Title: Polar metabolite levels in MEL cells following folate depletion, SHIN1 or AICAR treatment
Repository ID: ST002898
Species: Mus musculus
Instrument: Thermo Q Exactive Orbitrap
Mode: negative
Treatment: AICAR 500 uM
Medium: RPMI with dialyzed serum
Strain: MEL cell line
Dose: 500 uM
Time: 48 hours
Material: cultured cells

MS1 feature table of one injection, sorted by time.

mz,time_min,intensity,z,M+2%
113.012,9.52,9.8e5,-,-
98.025,9.52,8.5e5,-,-
85.017,9.52,8.0e5,-,-
76.970,9.52,4.4e5,-,-
186.018,9.52,4.2e5,-,-
115.016,9.52,3.8e5,-,-
161.045,9.52,3.0e5,-,-
471.105,9.52,2.5e5,-,-
87.028,9.52,2.2e5,-,-
330.027,9.52,2.1e5,-,-
263.981,9.52,1.9e5,-,-
412.031,9.52,1.5e5,-,-
163.996,9.52,1.2e5,-,-
112.004,9.52,1.1e5,-,-
114.016,9.56,6.8e5,-,-
245.971,9.56,5.1e5,-,-
201.999,9.56,4.6e5,-,-
139.999,9.56,4.5e5,-,-
144.030,9.56,3.4e5,-,-
172.025,9.56,2.4e5,-,-
191.996,9.56,1.9e5,-,-
154.012,9.56,1.6e5,-,-
324.093,9.60,8.6e5,1,-
186.014,9.60,8.4e5,-,-
261.072,9.60,3.6e5,-,-
337.089,9.60,2.5e5,-,-
666.109,9.60,1.7e5,-,-
511.105,9.60,1.3e5,1,-
277.037,9.60,1.3e5,-,-
130.087,9.60,1.1e5,-,-
350.073,9.60,1.1e5,-,-
90.971,9.60,9.0e4,-,-
198.954,9.60,8.9e4,-,-
505.057,9.60,8.9e4,-,-
177.004,9.64,2.9e5,-,-
111.020,9.64,2.8e5,-,-
515.070,9.64,1.9e5,1,-
173.020,9.68,1.1e6,-,-
152.534,9.68,7.0e5,-,-
378.031,9.68,6.3e5,-,-
493.087,9.68,5.6e5,1,-
366.031,9.68,4.3e5,-,-
243.014,9.68,3.6e5,-,-
569.112,9.68,3.1e5,-,-
187.024,9.68,2.2e5,-,-
332.025,9.68,1.9e5,-,-
274.104,9.68,1.8e5,-,-
355.040,9.68,1.6e5,-,-
397.129,9.68,1.1e5,-,-
154.062,9.68,7.4e4,-,-
334.078,9.71,8.0e5,-,-
328.058,9.71,5.2e5,-,-
146.038,9.71,4.8e5,-,-
108.042,9.71,4.4e5,-,-
521.132,9.71,3.6e5,-,-
272.088,9.71,2.6e5,-,-
307.114,9.71,1.6e5,-,-
219.050,9.71,1.3e5,-,-
157.014,9.71,1.3e5,-,-
77.028,9.71,1.2e5,-,-
75.028,9.71,1.0e5,-,-
257.030,9.71,7.8e4,-,-
249.025,9.71,7.3e4,-,-
316.067,9.75,8.0e5,-,-
323.062,9.75,6.9e5,1,-
348.057,9.75,6.0e5,-,-
78.959,9.75,4.7e5,-,-
317.015,9.75,3.7e5,-,-
245.030,9.75,3.1e5,-,-
146.092,9.75,2.7e5,-,-
235.046,9.75,2.4e5,-,-
244.046,9.75,2.4e5,-,-
155.994,9.75,2.2e5,-,-
390.108,9.75,2.0e5,-,-
338.072,9.75,1.9e5,-,-
262.056,9.75,1.7e5,-,-
288.036,9.75,1.7e5,-,-
217.035,9.75,1.6e5,-,-
315.035,9.75,1.6e5,-,-
279.036,9.75,1.5e5,-,-
170.009,9.75,1.5e5,-,-
159.029,9.75,1.1e5,-,-
405.067,9.75,1.1e5,-,-
162.012,9.75,8.9e4,-,-
305.051,9.79,9.9e5,1,-
146.053,9.79,7.9e5,-,-
314.051,9.79,4.8e5,1,-
323.042,9.79,4.7e5,-,-
397.115,9.79,4.6e5,-,-
110.985,9.79,4.3e5,-,-
320.062,9.79,3.8e5,-,-
409.098,9.79,3.5e5,-,-
317.032,9.79,3.1e5,-,-
259.009,9.79,3.0e5,-,-
423.030,9.79,3.0e5,-,-
353.072,9.79,2.7e5,-,-
304.115,9.79,2.6e5,-,-
260.041,9.79,2.6e5,-,-
146.035,9.79,2.6e5,-,-
200.020,9.79,2.6e5,-,-
347.042,9.79,2.4e5,-,-
146.058,9.79,2.3e5,-,-
379.052,9.79,2.1e5,-,-
289.020,9.79,2.0e5,-,-
249.042,9.79,2.0e5,-,-
489.142,9.79,1.9e5,-,-
313.068,9.79,1.9e5,-,-
247.045,9.79,1.9e5,-,-
305.032,9.79,1.8e5,-,-
335.062,9.79,1.7e5,-,-
184.001,9.79,1.6e5,-,-
231.014,9.79,1.6e5,-,-
232.082,9.79,1.5e5,-,-
137.034,9.79,1.5e5,-,-
288.072,9.79,1.4e5,-,-
321.046,9.79,1.4e5,-,-
204.999,9.79,1.3e5,-,-
276.072,9.79,1.3e5,-,-
285.025,9.79,1.3e5,-,-
315.068,9.79,1.2e5,-,-
273.025,9.79,1.2e5,-,-
221.030,9.79,1.2e5,-,-
286.056,9.79,1.1e5,-,-
351.038,9.79,1.0e5,-,-
170.993,9.79,9.7e4,-,-
258.061,9.79,8.6e4,-,-
512.051,9.81,1.5e5,1,-
147.043,9.83,1.0e6,-,-
659.232,9.83,7.9e5,-,-
476.164,9.83,3.6e5,-,-
326.072,9.83,2.5e5,-,-
107.066,9.83,2.0e5,-,-
498.146,9.83,1.9e5,-,-
228.051,9.83,1.9e5,-,-
331.055,9.83,1.8e5,-,-
272.041,9.83,1.7e5,-,-
151.056,9.83,1.7e5,-,-
335.073,9.83,1.5e5,-,-
416.083,9.83,1.4e5,-,-
202.003,9.83,1.3e5,-,-
293.099,9.83,1.0e5,-,-
512.177,9.83,1.0e5,-,-
129.032,9.83,9.6e4,-,-
168.043,9.86,9.2e5,-,-
202.035,9.86,8.5e5,1,-
351.094,9.86,6.1e5,-,-
167.035,9.86,4.7e5,-,-
695.246,9.86,4.1e5,-,-
365.125,9.86,3.2e5,-,-
310.020,9.86,2.5e5,-,-
201.051,9.86,2.4e5,-,-
98.974,9.86,1.4e5,-,-
220.032,9.86,1.4e5,-,-
265.056,9.86,1.2e5,-,-
100.040,9.86,1.2e5,-,-
427.125,9.90,6.7e5,-,-
95.962,9.90,6.4e5,-,-
351.057,9.90,4.1e5,-,-
301.065,9.90,3.8e5,-,-
123.993,9.90,2.8e5,-,-
346.041,9.90,2.2e5,-,-
218.035,9.90,2.2e5,-,-
200.069,9.90,2.2e5,-,-
226.048,9.90,2.1e5,-,-
242.079,9.90,2.1e5,-,-
218.067,9.90,1.7e5,-,-
257.041,9.90,9.1e4,-,-
300.036,9.94,7.0e5,-,-
343.091,9.94,3.9e5,-,-
88.988,9.94,2.9e5,-,-
223.045,9.94,2.1e5,-,-
201.040,9.94,2.1e5,-,-
142.051,9.94,1.3e5,-,-
232.046,9.94,1.2e5,-,-
227.067,9.94,1.2e5,-,-
271.057,9.94,9.9e4,-,-
126.019,9.94,9.3e4,-,-
118.951,9.94,9.1e4,-,-
205.035,9.94,8.0e4,-,-
112.999,9.94,7.9e4,-,-
363.057,9.94,7.3e4,-,-
306.063,9.94,7.1e4,-,-
267.072,9.98,7.9e5,1,-
261.072,9.98,7.9e5,-,-
133.027,9.98,3.5e5,-,-
334.125,9.98,3.0e5,-,-
312.057,9.98,1.8e5,-,-
124.040,9.98,7.9e4,-,-
127.998,9.98,7.9e4,-,-
287.049,10.02,7.8e5,-,-
336.109,10.02,7.4e5,-,-
277.056,10.02,7.4e5,-,-
132.025,10.02,5.3e5,-,-
363.074,10.02,4.2e5,-,-
334.046,10.02,3.6e5,-,-
114.056,10.02,3.4e5,-,-
199.024,10.02,2.5e5,-,-
118.998,10.02,2.5e5,-,-
272.053,10.02,2.4e5,-,-
249.025,10.02,2.3e5,-,-
